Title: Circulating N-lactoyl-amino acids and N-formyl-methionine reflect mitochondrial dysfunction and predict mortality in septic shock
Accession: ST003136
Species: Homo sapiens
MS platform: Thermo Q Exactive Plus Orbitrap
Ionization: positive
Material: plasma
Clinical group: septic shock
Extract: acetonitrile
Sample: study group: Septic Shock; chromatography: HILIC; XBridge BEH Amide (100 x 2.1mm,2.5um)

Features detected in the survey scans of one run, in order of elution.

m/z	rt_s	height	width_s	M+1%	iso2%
88.076	477	4.7e5	63	-	-
204.135	477	5.6e4	10	-	-
340.884	477	4.9e4	34	-	-
278.881	477	4.6e4	44	-	-
220.926	478	1.8e5	36	-	-
174.124	478	1.5e5	19	-	-
158.922	478	1.1e5	294	-	-
144.113	478	7.6e4	10	-	-
190.132	478	5.5e4	9	-	-
465.968	478	4.2e4	23	-	-
134.101	479	2.5e5	4	-	-
132.077	480	4.3e4	21	-	-
146.081	482	5.2e4	499	-	-
205.155	483	1.2e6	14	10	-
114.066	483	2.5e5	9	-	-
175.196	483	2.0e5	9	-	-
235.057	483	1.2e5	11	-	-
129.114	483	9.3e4	10	-	-
179.090	483	8.3e4	12	-	-
146.093	483	7.2e4	12	-	-
489.192	483	6.5e4	10	-	-
148.108	483	6.4e4	7	-	-
241.064	483	5.9e4	7	-	-
87.046	483	5.6e4	21	-	-
520.121	483	5.6e4	15	-	-
89.107	483	4.5e4	33	-	-
415.035	483	4.1e4	19	-	-
511.173	483	4.0e4	11	-	-
259.076	483	4.0e4	6	-	-
175.127	484	9.0e5	17	-	-
70.065	484	5.9e5	7	8	-
219.083	484	5.3e5	10	9	-
88.076	484	5.2e5	18	-	-
175.109	484	4.4e5	17	-	-
177.061	484	3.4e5	18	-	-
213.075	484	2.6e5	12	-	-
175.094	484	1.8e5	12	-	-
145.108	484	1.7e5	7	-	-
175.147	484	1.7e5	14	-	-
371.212	484	1.6e5	9	14	-
295.078	484	1.5e5	11	-	-
275.038	484	1.1e5	26	-	-
297.020	484	9.8e4	9	-	-
217.054	484	7.7e4	11	-	-
119.086	484	6.7e4	81	-	-
253.096	484	6.4e4	10	-	-
542.103	484	5.8e4	12	-	-
173.103	484	5.1e4	22	-	-
393.194	484	5.1e4	6	-	-
351.172	484	5.0e4	9	-	-
491.170	484	4.8e4	7	-	-
259.064	484	4.6e4	6	-	-
373.155	484	4.5e4	6	-	-
128.082	484	4.5e4	24	-	-
437.016	484	4.2e4	18	-	-
500.081	484	3.7e4	11	-	-
175.113	485	1.0e6	17	-	-
349.230	485	4.5e5	10	14	-
155.079	485	4.2e5	32	-	-
175.132	485	2.1e5	17	-	-
173.862	485	1.4e5	13	-	-
176.389	485	1.4e5	12	-	-
193.036	485	5.4e4	16	-	-
118.069	485	5.4e4	83	-	-
133.091	487	5.3e4	17	-	-
139.050	487	3.7e4	77	-	-
246.181	488	9.0e5	6	12	-
158.093	488	8.5e5	16	-	-
70.065	488	6.7e5	16	7	-
131.090	488	6.5e5	5	-	-
112.087	488	2.6e5	13	-	-
157.108	488	1.5e5	13	-	-
85.076	488	1.4e5	22	-	-
114.103	488	1.1e5	17	-	-
117.102	488	1.0e5	17	-	-
252.134	488	8.9e4	9	-	-
73.063	488	6.9e4	20	-	-
87.079	488	6.6e4	17	-	-
174.088	488	5.8e4	12	-	-
138.053	488	5.1e4	18	-	-
123.594	488	4.4e4	6	-	-
132.077	488	4.1e4	17	-	-
443.125	488	4.1e4	12	-	-
117.074	489	6.8e5	37	3	-
99.092	489	3.6e5	16	-	-
100.076	489	2.2e5	30	-	-
147.107	489	1.7e5	10	-	-
161.121	489	1.4e5	5	-	-
97.076	489	1.3e5	54	-	-
345.149	489	1.3e5	13	-	-
133.092	489	9.5e4	15	-	-
98.060	489	8.3e4	45	-	-
485.145	489	7.5e4	11	-	-
365.188	489	7.4e4	10	-	-
439.203	489	5.8e4	13	-	-
213.121	489	5.6e4	10	-	-
239.106	489	4.9e4	29	-	-
137.071	489	4.8e4	10	-	-
148.119	489	4.7e4	19	-	-
527.252	489	4.3e4	11	-	-
134.071	489	3.8e4	27	-	-
159.611	489	3.8e4	7	-	-
98.097	490	3.6e5	11	-	-
114.066	490	2.8e5	10	-	-
175.042	490	2.3e5	11	-	-
148.110	490	2.0e5	16	-	-
85.065	490	7.3e4	15	-	-
119.086	490	6.7e4	13	-	-
463.161	490	4.7e4	16	-	-
351.198	490	4.2e4	7	-	-
305.028	490	3.7e4	20	-	-
297.041	490	3.7e4	27	-	-
134.101	491	7.2e5	15	3	-
74.096	491	5.5e5	12	-	-
175.144	491	1.9e5	10	-	-
311.035	491	1.7e5	21	-	-
492.114	491	1.3e5	26	19	-
205.092	491	1.3e5	10	-	-
113.107	491	1.2e5	12	-	-
74.024	491	1.1e5	18	-	-
159.096	491	8.1e4	15	-	-
337.182	491	7.8e4	11	-	-
387.030	491	6.3e4	16	-	-
142.086	491	5.6e4	15	-	-
430.994	491	5.5e4	9	-	-
315.200	491	5.4e4	11	-	-
457.141	491	5.1e4	11	-	-
281.087	491	3.8e4	11	-	-
247.043	491	3.7e4	25	-	-
102.091	493	6.9e5	6	-	-
129.102	493	5.1e5	18	7	-
183.110	493	3.3e5	11	-	-
128.071	493	3.3e5	25	-	-
289.054	493	2.8e5	18	9	-
359.164	493	2.3e5	11	14	-
185.069	493	2.2e5	16	-	-
207.051	493	2.1e5	15	-	-
116.107	493	2.0e5	13	-	-
162.126	493	1.7e5	11	-	-
293.218	493	1.3e5	10	-	-
190.157	493	1.2e5	11	-	-
279.203	493	9.6e4	16	-	-
143.118	493	8.0e4	18	-	-
116.075	493	7.9e4	21	-	-
116.066	493	7.9e4	30	-	-
479.123	493	7.6e4	11	-	-
112.076	493	6.3e4	22	-	-
101.107	493	6.3e4	22	-	-
375.138	493	6.0e4	10	-	-
638.220	493	5.8e4	14	-	-
303.069	493	5.7e4	11	-	-
144.138	493	5.2e4	12	-	-
361.122	493	4.1e4	13	-	-
125.107	493	3.9e4	16	-	-
409.012	493	3.8e4	20	-	-
231.069	494	1.0e5	26	-	-
273.080	494	9.0e4	26	-	-
327.009	494	7.5e4	26	-	-
367.031	494	4.2e4	21	-	-
82.065	494	3.9e4	20	-	-
179.128	495	2.9e5	11	20	-
260.197	495	2.4e5	10	16	-
147.107	495	1.7e5	9	-	-
147.107	495	1.7e5	11	-	-
536.078	495	7.2e4	25	-	-
477.150	495	6.4e4	17	-	-
505.150	495	4.3e4	10	-	-
357.250	496	2.2e5	10	-	-
133.092	496	9.4e4	38	-	-
111.092	496	4.9e4	130	-	-
102.091	498	8.2e5	14	7	-
134.094	498	1.0e5	36	18	-
171.053	498	1.0e5	22	-	-
133.101	498	7.7e4	31	-	-
117.068	498	4.5e4	32	-	-
144.102	499	2.4e5	16	-	-
88.076	501	5.4e5	9	-	-
175.113	501	3.5e5	10	-	-
144.982	501	2.5e5	256	-	-
514.097	501	1.3e5	27	-	-
147.108	501	1.1e5	8	-	-
154.061	503	5.2e4	127	-	-
135.102	504	6.0e4	40	-	-
116.067	504	5.5e4	23	-	-
126.091	504	4.3e4	18	-	-
116.075	505	8.0e4	35	-	-
185.129	506	4.4e4	11	-	-
163.108	510	6.1e4	35	-	-
309.166	510	5.9e4	43	-	-
164.921	510	3.8e4	59	-	-
128.954	511	6.5e5	18	-	-
176.141	514	6.8e4	13	-	-
128.954	516	6.6e5	5	-	-
130.123	516	6.1e4	13	-	-
87.046	520	4.0e4	24	-	-
128.954	522	6.2e5	5	-	-
186.912	522	7.0e4	210	-	-
161.129	527	7.4e5	18	-	-
128.954	529	6.0e5	15	-	-
114.092	529	4.9e5	172	-	-
110.071	529	2.8e5	150	-	-
298.188	529	2.5e5	11	15	-
176.103	538	4.4e4	70	-	-
87.046	538	3.8e4	15	-	-
177.087	539	4.0e5	155	-	-
159.149	539	1.9e5	29	9	-
389.973	541	4.7e5	78	-	-
344.014	541	2.2e5	62	14	-
487.950	541	1.7e5	73	16	-
383.965	541	1.3e5	69	-	-
471.976	541	6.2e4	73	-	-
708.038	541	5.2e4	37	26	-
189.087	542	1.9e5	75	-	-
302.020	542	1.5e5	60	-	-
405.947	542	1.1e5	64	-	-
315.061	542	1.1e5	57	-	-
324.002	542	8.9e4	69	-	-
712.993	542	8.9e4	41	31	-
348.014	542	7.4e4	56	-	-
734.975	542	7.0e4	44	-	-
187.071	542	4.7e4	90	-	-
691.011	542	4.1e4	42	34	-
368.994	543	1.1e5	65	21	-
128.954	544	5.4e5	11	-	-
465.968	544	2.5e5	70	-	-
99.067	544	7.9e4	355	-	-
365.996	544	6.7e4	59	-	-
445.969	544	5.3e4	69	-	-
89.035	546	1.3e5	423	-	-
236.096	546	7.1e4	65	-	-
124.039	548	4.2e4	14	-	-
367.991	549	9.4e5	70	-	-
235.093	549	7.8e5	65	-	-
130.050	549	5.1e5	111	-	-
347.013	549	4.1e5	48	-	-
331.054	549	3.9e5	66	-	-
443.986	549	2.0e5	61	13	-
363.036	549	8.2e4	62	-	-
509.933	549	7.6e4	78	-	-
565.927	549	5.5e4	81	-	-
87.046	549	4.5e4	29	-	-
788.988	551	3.8e4	37	-	-
214.032	553	1.5e5	109	-	-
332.057	553	4.8e4	46	-	-
315.095	554	7.9e4	50	-	-
390.976	554	4.8e4	64	-	-
467.951	554	3.8e4	78	-	-
543.946	556	4.1e4	67	-	-
128.954	557	5.1e5	8	-	-
315.065	557	8.9e4	38	-	-
756.957	557	4.2e4	51	-	-
147.113	562	1.0e6	17	-	-
124.039	562	3.7e4	5	-	-
104.071	563	4.0e5	494	5	-
124.039	574	4.3e4	14	-	-
147.113	580	8.6e5	49	-	-
128.954	580	6.3e5	28	-	-
103.123	580	5.5e4	50	-	-
128.954	589	6.9e5	17	-	-
156.077	598	9.4e5	31	-	-
154.061	600	3.7e4	10	-	-
154.061	603	4.1e4	53	-	-
104.992	612	1.2e5	292	-	-
361.020	616	4.9e4	157	-	-
284.889	616	3.7e4	165	-	-
128.954	618	7.6e5	17	-	-
144.928	618	2.2e5	218	-	-
339.038	618	9.3e4	185	-	-
370.999	618	3.6e4	114	-	-
114.066	622	1.9e5	30	-	-
87.046	648	3.7e4	8	-	-
114.066	653	1.8e5	16	-	-
257.074	654	5.2e4	173	-	-
236.899	656	6.1e4	214	-	-
116.071	659	8.3e5	22	-	-
142.948	659	7.9e5	218	-	-
242.908	659	7.9e4	221	-	-
154.061	659	4.1e4	161	-	-
175.119	670	8.7e5	59	-	-
114.092	670	4.1e5	29	-	-
114.066	670	1.9e5	21	-	-
124.938	679	3.9e4	203	-	-
220.926	680	3.3e5	238	-	-
262.907	680	1.3e5	260	-	-
114.066	689	1.7e5	8	-	-
300.892	695	1.0e5	212	-	-
298.903	697	6.7e4	250	-	-
340.884	697	6.3e4	196	-	-
156.077	701	4.9e5	72	-	-
240.991	709	4.1e4	192	-	-
114.066	710	1.7e5	17	-	-
142.948	721	6.6e5	79	-	-
114.066	729	1.7e5	41	-	-
116.071	734	4.6e5	10	-	-
116.071	742	4.5e5	25	-	-
188.176	742	5.5e4	55	-	-
215.016	755	2.9e5	164	8	-
119.086	755	1.5e5	85	-	-
156.077	773	3.3e5	98	-	-
116.071	775	3.9e5	105	-	-
203.053	788	8.4e4	113	-	-
210.061	792	5.2e4	97	-	-
135.081	793	2.0e5	168	-	-
122.060	796	4.2e4	139	-	-
118.086	797	1.1e6	28	-	-
214.090	797	2.8e5	113	13	6
126.055	797	1.1e5	201	-	-
108.044	800	5.3e4	176	-	-
288.196	800	4.9e4	121	-	-
198.944	804	2.5e5	118	-	-
114.066	804	1.7e5	61	-	-
145.050	804	3.9e4	96	-	-
180.087	805	1.0e5	190	-	-
176.962	808	2.3e5	127	-	-
136.076	808	5.3e4	212	-	-
254.939	808	4.6e4	182	-	-
230.990	808	4.0e4	43	-	-
103.050	816	4.3e4	354	-	-
132.075	819	5.2e4	142	-	-
119.086	825	1.9e5	105	-	-
276.921	825	7.5e4	188	-	-
186.107	825	4.3e4	137	-	-
102.055	826	2.5e5	185	-	-
100.039	826	8.3e4	368	-	-
262.077	826	4.5e4	66	-	-
137.133	827	4.8e4	103	-	-
118.050	829	5.8e4	117	-	-
76.039	829	3.8e4	126	-	-
224.965	831	1.1e5	75	-	-
175.985	833	5.1e4	103	-	-
161.024	835	4.4e5	68	-	-
168.998	835	9.3e4	63	-	-
106.068	835	6.5e4	165	-	-
81.070	835	4.2e4	113	-	-
157.975	837	6.9e4	108	-	-
118.086	839	1.2e6	45	-	-
208.991	839	1.0e6	79	2	7
274.932	839	1.1e5	83	-	-
346.020	839	9.9e4	294	-	-
144.066	839	7.6e4	364	-	-
290.906	839	7.2e4	87	-	-
316.979	839	5.4e4	73	-	-
286.968	839	4.3e4	100	-	-
96.995	840	5.6e4	70	-	-
256.973	840	4.5e4	64	-	-
209.990	842	9.3e4	82	-	-
85.028	844	4.7e4	97	-	-
84.044	846	3.9e5	188	5	-
113.060	846	3.8e4	116	-	-
254.975	847	3.4e5	68	-	-
318.939	847	1.7e5	52	20	10
313.983	847	1.4e5	33	19	9
295.191	847	1.4e5	7	-	-
199.009	847	1.3e5	74	-	-
240.000	847	1.3e5	55	17	-
88.058	847	1.3e5	99	-	-
174.973	847	1.0e5	60	-	-
240.998	847	1.0e5	55	-	-
317.172	847	7.8e4	8	-	-
501.199	847	6.4e4	46	34	-
340.248	847	5.1e4	5	-	-
100.051	847	5.1e4	168	-	-
188.092	847	5.0e4	381	-	-
333.146	847	4.9e4	5	-	-
101.060	847	4.5e4	128	-	-
317.943	847	4.3e4	42	-	-
191.074	848	2.9e5	43	9	-
167.037	848	8.3e4	31	-	-
231.066	850	3.7e5	37	7	-
189.058	850	2.9e5	25	8	-
165.022	850	1.2e5	45	-	-
409.200	850	8.4e4	12	-	-
247.040	850	6.6e4	34	-	-
222.113	850	4.3e4	9	-	-
99.044	850	3.7e4	134	-	-
229.051	851	5.2e5	16	6	3
194.118	851	4.6e5	12	12	-
382.200	851	1.3e5	63	14	-
134.118	851	1.0e5	18	-	-
338.163	851	9.9e4	13	-	-
259.061	851	9.2e4	69	-	-
245.024	851	7.9e4	31	-	-
288.004	851	5.9e4	52	-	-
271.227	851	5.8e4	4	-	-
311.163	851	4.9e4	46	-	-
312.147	851	4.2e4	41	-	-
219.069	851	3.9e4	26	-	-
316.285	851	3.8e4	14	-	-
185.081	852	7.4e4	21	-	-
344.316	852	4.1e4	4	-	-
154.061	852	3.8e4	89	-	-
217.107	854	8.3e4	23	-	-
192.088	854	5.0e4	21	-	-
172.133	855	1.3e5	9	-	-
108.056	855	8.0e4	18	-	-
223.064	855	6.5e4	9	-	-
109.101	855	5.7e4	17	-	-
186.149	855	5.0e4	8	-	-
155.107	855	4.4e4	13	-	-
161.081	855	3.7e4	79	-	-
